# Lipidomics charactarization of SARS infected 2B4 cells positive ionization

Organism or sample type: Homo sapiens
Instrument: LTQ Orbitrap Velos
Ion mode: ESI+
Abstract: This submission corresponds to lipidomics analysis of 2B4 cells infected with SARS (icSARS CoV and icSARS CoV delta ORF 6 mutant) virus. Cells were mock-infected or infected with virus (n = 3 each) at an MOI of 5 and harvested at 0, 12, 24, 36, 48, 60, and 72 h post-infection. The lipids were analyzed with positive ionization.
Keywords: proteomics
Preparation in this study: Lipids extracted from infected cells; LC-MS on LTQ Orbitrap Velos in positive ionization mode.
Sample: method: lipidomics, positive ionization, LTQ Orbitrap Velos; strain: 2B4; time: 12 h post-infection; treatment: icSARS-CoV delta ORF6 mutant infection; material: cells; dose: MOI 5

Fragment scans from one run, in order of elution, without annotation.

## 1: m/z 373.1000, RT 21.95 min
Mass       INTENSITY
91.057     3
221.151    6
233.153    7
256.263    2
285.009    6
286.010    3
287.006    25
287.164    100
291.230    4
299.164    2
303.228    6
317.174    6
355.226    43
357.067    15

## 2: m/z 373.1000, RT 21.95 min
Mass       INTENSITY
287.153    14
317.176    4
355.249    18
356.105    3
357.079    100

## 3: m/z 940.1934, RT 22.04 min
Mass       INTENSITY
339.941    9
538.211    2
566.117    100
566.731    4
584.145    16
923.126    11

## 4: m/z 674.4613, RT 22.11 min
Mass       INTENSITY
132.006    2
142.981    2
161.045    2
184.073    100
206.840    2
207.997    2
215.089    15
216.091    3
223.930    2
251.127    12
265.082    2
267.122    16
303.742    2
307.190    8
323.185    9
384.294    2
415.175    9
433.183    8
471.237    3
510.616    2
596.932    10
598.935    4
655.904    3
656.018    3
656.887    4
657.322    2
657.901    9
658.899    6

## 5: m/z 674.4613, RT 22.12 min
Mass       INTENSITY
184.042    8
433.101    7
489.192    41
527.278    7
545.216    100
546.109    3
600.716    3
601.399    14
614.406    3
618.300    3
639.361    6
644.631    4
656.274    23
657.322    21

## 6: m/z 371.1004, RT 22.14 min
Mass       INTENSITY
91.057     15
149.045    3
267.002    3
268.978    6
273.113    3
281.052    2
282.278    6
285.009    100
287.127    6
299.061    5
315.123    4
315.160    8
315.195    20
325.179    3
339.038    2
343.190    3
355.069    38

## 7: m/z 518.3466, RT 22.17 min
Mass       INTENSITY
150.173    17
172.889    24
221.077    16
235.167    20
250.245    19
255.230    17
262.253    100
262.782    17
328.227    18
333.079    20
367.220    18
406.156    16
455.415    20
472.262    35

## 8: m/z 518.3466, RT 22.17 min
Mass       INTENSITY
262.204    40
264.265    8
280.300    8
315.258    7
371.111    6
377.450    8
389.152    13
399.298    8
415.446    6
429.345    10
443.491    11
445.065    45
458.409    8
459.289    11
461.284    31
462.276    62
472.370    36
473.310    5
476.343    7
482.458    13
483.461    44
488.361    6
499.494    22
500.439    100
501.353    65
502.129    6
507.718    12
509.821    5

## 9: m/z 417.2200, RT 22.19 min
Mass       INTENSITY
119.069    4
120.075    3
121.071    3
129.036    23
297.121    8
305.053    3
311.124    8
323.137    5
343.138    2
347.150    7
361.129    100
361.741    5
375.173    6
389.241    87
399.242    23

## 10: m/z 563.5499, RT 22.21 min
Mass       INTENSITY
247.223    3
265.178    4
282.240    100
341.320    2
351.153    5
354.380    2
493.253    5
507.288    5
527.253    7
528.277    3
545.379    32
546.423    8

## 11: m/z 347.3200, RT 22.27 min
Mass       INTENSITY
89.048     16
133.006    23
151.013    100
259.234    2
277.155    3
285.204    29
291.161    6
329.270    10

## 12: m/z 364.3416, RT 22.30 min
Mass       INTENSITY
251.047    66
252.050    94
266.284    27
307.109    25
308.112    100
327.230    6
328.232    16

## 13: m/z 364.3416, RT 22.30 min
Mass       INTENSITY
266.256    3
307.093    26
308.092    100
309.089    6
346.204    8
347.301    71

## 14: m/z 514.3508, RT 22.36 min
Mass       INTENSITY
227.102    4
270.236    36
271.189    7
288.223    9
316.269    2
329.135    3
385.238    6
399.344    7
400.285    2
440.339    3
441.236    100
443.370    12
444.369    5
453.311    3
457.228    3
458.251    8
467.414    2
468.294    3
469.302    3
478.244    3
479.342    4
495.422    11
496.391    20
497.311    35
505.081    3
505.865    4

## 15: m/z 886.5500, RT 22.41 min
Mass       INTENSITY
268.281    3
282.936    5
339.325    3
341.280    8
342.291    14
485.329    6
509.183    12
622.467    5
625.511    18
626.539    100
627.582    4
689.589    2
696.303    3
701.598    10
739.415    6
745.577    3
785.644    3
788.149    3
795.367    3
799.651    5
827.468    3
830.523    5
831.535    3
841.736    4
850.478    7
851.562    8
868.557    57
869.419    11

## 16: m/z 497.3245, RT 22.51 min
Mass       INTENSITY
184.027    5
288.290    2
303.147    3
342.303    4
367.179    7
381.174    10
385.089    3
395.318    4
397.321    3
409.428    2
423.287    3
441.228    100
442.277    9
451.288    14
453.416    5
459.315    3
461.186    9
467.433    2
469.267    4
478.489    10
479.332    62
480.357    17

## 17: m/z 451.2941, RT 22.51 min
Mass       INTENSITY
94.861     4
126.984    5
153.120    4
153.127    4
182.897    5
190.018    5
202.852    4
315.229    8
342.799    4
351.205    15
381.216    9
414.469    4
415.317    100
451.291    63

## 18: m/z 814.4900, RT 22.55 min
Mass       INTENSITY
184.020    4
493.301    2
549.358    32
573.314    4
627.624    3
628.584    6
629.592    100
630.225    4
673.565    2
699.488    3
778.540    2
796.601    13
797.561    47

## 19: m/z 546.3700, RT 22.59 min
Mass       INTENSITY
177.042    6
249.060    17
278.024    2
313.239    2
403.208    3
487.299    6
490.283    3
510.452    3
511.363    6
527.680    2
528.475    23
529.398    100

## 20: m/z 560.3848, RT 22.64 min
Mass       INTENSITY
243.195    5
288.293    8
291.218    5
315.238    4
316.325    8
343.046    17
393.278    4
397.289    6
417.186    16
419.350    7
445.348    11
446.449    9
459.333    6
469.343    6
487.387    6
489.382    12
490.412    11
500.358    6
501.379    21
504.264    16
514.407    10
517.405    4
524.439    9
525.360    15
542.357    68
543.367    100
544.046    4
551.269    5

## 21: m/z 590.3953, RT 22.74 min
Mass       INTENSITY
93.991     2
118.917    2
121.064    7
125.887    2
132.138    50
133.064    29
133.086    24
135.081    3
143.180    2
147.080    3
165.091    9
177.091    100
177.112    4
209.118    4
227.211    2
243.081    2
247.205    12
286.161    2
288.289    3
291.157    2
291.231    18
304.282    3
347.123    3
411.437    2
498.318    2

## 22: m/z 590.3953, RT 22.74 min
Mass       INTENSITY
132.131    22
177.053    18
288.275    2
380.268    3
392.276    3
447.245    5
530.540    4
534.390    3
555.426    4
560.333    3
572.446    13
573.437    100
581.540    2

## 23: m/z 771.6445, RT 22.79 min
Mass       INTENSITY
184.001    9
195.008    3
337.282    4
357.653    3
364.358    3
407.281    5
408.304    5
433.381    4
459.346    4
503.248    3
504.268    3
577.619    2
586.590    9
599.610    6
630.514    7
673.641    13
674.593    4
711.585    6
715.472    3
725.289    3
727.623    4
728.580    3
729.438    4
735.524    3
736.474    4
742.159    4
753.428    33
754.577    100

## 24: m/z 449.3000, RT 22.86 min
Mass       INTENSITY
133.012    6
139.060    3
177.067    4
233.087    3
239.106    20
245.125    5
299.207    8
337.223    11
343.294    7
351.276    5
365.228    8
375.233    5
379.169    6
391.262    5
392.302    8
393.240    100
394.283    5
403.365    2
405.411    4
407.271    12
413.306    17
419.241    12
421.330    29
430.333    4
431.329    32
432.329    24
433.156    4
434.252    6

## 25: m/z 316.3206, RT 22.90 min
Mass       INTENSITY
106.145    5
107.016    2
109.092    3
133.144    2
159.098    45
160.073    30
173.100    54
174.107    43
175.098    2
186.146    2
213.125    3
224.156    2
241.175    6
242.164    9
245.194    3
246.169    2
253.186    10
254.165    17
255.183    57
256.203    100
260.216    3
265.206    5
266.199    9
270.251    23
282.205    2
283.213    11
284.185    18
298.332    12

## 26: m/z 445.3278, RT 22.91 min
Mass       INTENSITY
288.274    3
345.222    100
389.221    14
415.318    13
427.305    19
429.014    10
445.321    22

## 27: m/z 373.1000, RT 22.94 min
Mass       INTENSITY
91.057     15
95.086     4
123.116    3
129.091    100
130.094    8
161.051    2
247.170    2
254.283    3
256.263    3
257.267    3
268.300    19
268.990    3
270.279    74
270.975    6
271.282    13
283.265    10
285.009    19
286.010    11
287.006    63
287.163    4
301.061    4
303.227    4
311.315    6
312.291    6
326.286    10
326.342    6
327.228    5
357.067    18

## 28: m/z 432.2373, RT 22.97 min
Mass       INTENSITY
98.984     5
143.107    10
144.110    4
171.138    100
172.141    70
173.144    4
225.089    4
233.150    14
243.102    4
245.151    5
253.157    4
279.192    9
281.153    10
303.229    7
311.294    4
315.228    33
316.232    9
329.245    8
344.016    6
361.028    6
361.270    21
362.027    13
362.270    5
375.242    5
376.341    4
385.306    17
386.311    8
414.079    7

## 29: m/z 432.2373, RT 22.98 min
Mass       INTENSITY
143.136    6
171.076    63
172.110    43
225.125    5
243.053    5
281.112    10
283.224    5
300.136    7
311.198    7
315.175    15
316.289    6
317.183    15
320.939    14
322.954    10
329.241    13
330.227    8
343.029    14
343.992    31
358.092    8
361.279    26
362.247    10
375.248    16
376.222    28
385.266    18
386.297    30
413.334    16
414.282    73
415.235    100

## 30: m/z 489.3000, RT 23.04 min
Mass       INTENSITY
377.221    2
400.964    15
415.280    6
419.213    3
433.225    45
443.345    3
446.345    2
451.295    85
453.279    100
454.330    2
461.359    2
471.342    20
472.364    4
480.656    3

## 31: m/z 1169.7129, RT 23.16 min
Mass       INTENSITY
274.078    8
302.312    12
387.282    5
518.612    8
536.636    10
657.600    8
698.557    36
699.406    4
716.698    19
807.908    5
847.246    4
860.669    25
909.841    5
956.769    5
1004.912   4
1076.411   6
1078.899   8
1082.737   11
1093.209   6
1097.618   5
1106.540   12
1119.070   9
1123.749   11
1134.740   17
1135.367   6
1151.735   100
1152.732   23
1153.572   5

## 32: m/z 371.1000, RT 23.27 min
Mass       INTENSITY
91.057     15
149.044    2
266.998    4
268.978    8
270.278    4
281.050    3
282.279    6
285.009    100
299.061    5
314.186    2
315.192    2
339.037    2
355.069    37

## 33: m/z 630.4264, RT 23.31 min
Mass       INTENSITY
155.031    6
172.056    30
341.251    4
342.293    3
345.252    2
347.148    10
403.211    51
459.245    100
459.918    4
557.361    5
574.369    9
612.427    4
613.406    40

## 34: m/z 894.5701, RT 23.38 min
Mass       INTENSITY
527.328    3
543.281    5
597.206    9
599.472    2
635.259    4
653.279    47
691.376    11
709.303    100
747.448    25
765.352    80
766.111    3
803.512    7
821.359    7
859.633    7
876.502    3

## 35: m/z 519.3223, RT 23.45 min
Mass       INTENSITY
264.268    3
291.114    6
329.166    3
333.124    2
347.177    21
351.135    11
385.229    4
389.187    4
403.239    3
407.197    100
441.291    4
463.260    40
519.319    3

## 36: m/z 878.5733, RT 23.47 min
Mass       INTENSITY
527.327    13
583.366    4
619.319    5
637.232    12
675.409    8
693.331    47
693.965    2
731.453    38
749.373    100
750.052    4
787.463    10
805.385    12
843.586    11
860.553    11
861.587    4

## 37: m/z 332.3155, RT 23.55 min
Mass       INTENSITY
86.059     3
122.053    100
177.209    4
219.185    3
220.149    3
234.154    3
240.252    6
261.137    6
262.187    7
270.240    6
271.259    3
272.122    3
275.155    7
276.190    12
277.193    3
284.269    69
285.286    6
286.252    4
290.190    3
296.260    9
297.187    6
299.200    6
300.318    4
303.250    3
304.310    3
313.279    15
314.261    86
315.204    23

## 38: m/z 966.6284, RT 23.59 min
Mass       INTENSITY
599.436    3
671.454    3
819.502    35
837.520    100
875.549    47
892.957    6
893.598    82
931.653    22
948.666    5
949.673    9

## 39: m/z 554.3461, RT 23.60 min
Mass       INTENSITY
169.088    2
183.138    3
211.017    4
256.241    2
267.139    2
270.255    11
295.164    30
304.222    6
344.180    11
372.187    2
413.263    4
498.295    6
508.439    3
510.428    2
536.337    15
537.342    100

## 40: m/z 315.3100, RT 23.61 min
Mass       INTENSITY
100.076    3
104.071    4
118.086    10
254.284    6
296.295    100
297.299    51
315.309    92

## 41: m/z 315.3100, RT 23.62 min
Mass       INTENSITY
254.264    3
296.272    100
297.253    28

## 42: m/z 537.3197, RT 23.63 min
Mass       INTENSITY
95.086     2
104.107    29
135.080    2
149.044    2
173.096    2
184.073    6
209.117    2
252.268    6
264.268    20
265.271    5
268.091    31
269.099    100
270.279    3
277.179    3
282.053    2
282.279    5
299.062    3
300.062    4
416.036    2
519.179    2
520.916    9
521.916    3

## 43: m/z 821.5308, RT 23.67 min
Mass       INTENSITY
95.086     5
97.102     3
103.040    4
129.054    6
135.998    3
145.099    4
184.073    45
185.076    7
219.174    6
221.116    9
222.121    6
227.180    3
269.226    6
293.226    11
301.336    4
311.237    21
329.743    4
337.818    4
339.289    100
355.974    3
385.273    27
389.734    4
418.282    3
483.252    5
528.257    4
537.832    4
605.628    3
648.154    3

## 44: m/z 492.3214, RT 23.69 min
Mass       INTENSITY
95.086     2
155.010    3
210.185    8
211.188    2
305.166    2
320.331    100
338.341    49
418.307    10
436.231    2
474.333    14

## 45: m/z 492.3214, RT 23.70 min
Mass       INTENSITY
210.151    3
320.327    4
338.331    29
436.252    6
449.306    3
456.250    2
474.344    100
475.326    22

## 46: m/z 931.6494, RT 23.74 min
Mass       INTENSITY
96.883     6
103.958    6
168.818    6
184.073    13
185.940    7
216.273    6
219.174    100
221.117    21
233.153    11
234.158    7
278.989    8
283.018    16
286.988    20
314.791    7
450.450    6
723.531    7

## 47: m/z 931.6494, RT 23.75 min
Mass       INTENSITY
203.111    6
219.190    4
221.127    6
233.223    3
259.190    4
261.188    3
283.044    3
287.012    6
448.355    3
466.380    100
547.439    2
583.436    2
599.461    12
649.626    3
655.492    14
670.552    3
671.538    36
689.626    3
713.492    15
716.669    3
721.672    2
819.747    2
835.655    3
857.597    3
875.583    9
913.623    21
914.601    6
922.209    2

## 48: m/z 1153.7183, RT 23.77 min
Mass       INTENSITY
538.711    22
682.781    17
754.485    25
811.261    18
815.484    17
858.598    33
865.394    18
866.642    20
870.376    17
883.679    17
888.506    31
988.527    21
1006.817   23
1028.782   18
1038.481   49
1066.422   33
1069.462   19
1097.485   16
1108.617   37
1109.709   22
1117.896   17
1119.039   53
1124.795   23
1129.923   19
1135.957   59
1136.697   54
1145.847   20
1153.729   100

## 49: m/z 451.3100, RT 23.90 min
Mass       INTENSITY
233.153    7
296.322    8
299.120    5
315.229    11
345.240    5
351.205    100
368.205    4
369.190    5
381.217    25
395.257    6
413.301    7
415.317    100
421.284    11
433.283    8

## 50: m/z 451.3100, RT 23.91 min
Mass       INTENSITY
233.144    5
283.211    2
288.329    2
294.339    2
295.284    3
296.314    5
338.207    3
339.184    4
351.216    59
352.254    3
368.276    4
369.200    12
380.253    2
381.225    37
394.276    12
395.255    27
407.398    2
413.317    10
414.390    4
415.337    100
416.292    4
421.263    10
423.428    5
432.390    4
433.337    31
434.314    4

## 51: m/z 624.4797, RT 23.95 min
Mass       INTENSITY
129.013    2
140.963    4
237.049    4
281.086    27
293.107    3
313.241    6
314.251    4
332.265    5
337.167    100
338.203    7
339.256    6
340.221    4
414.201    5
439.321    5
606.417    8
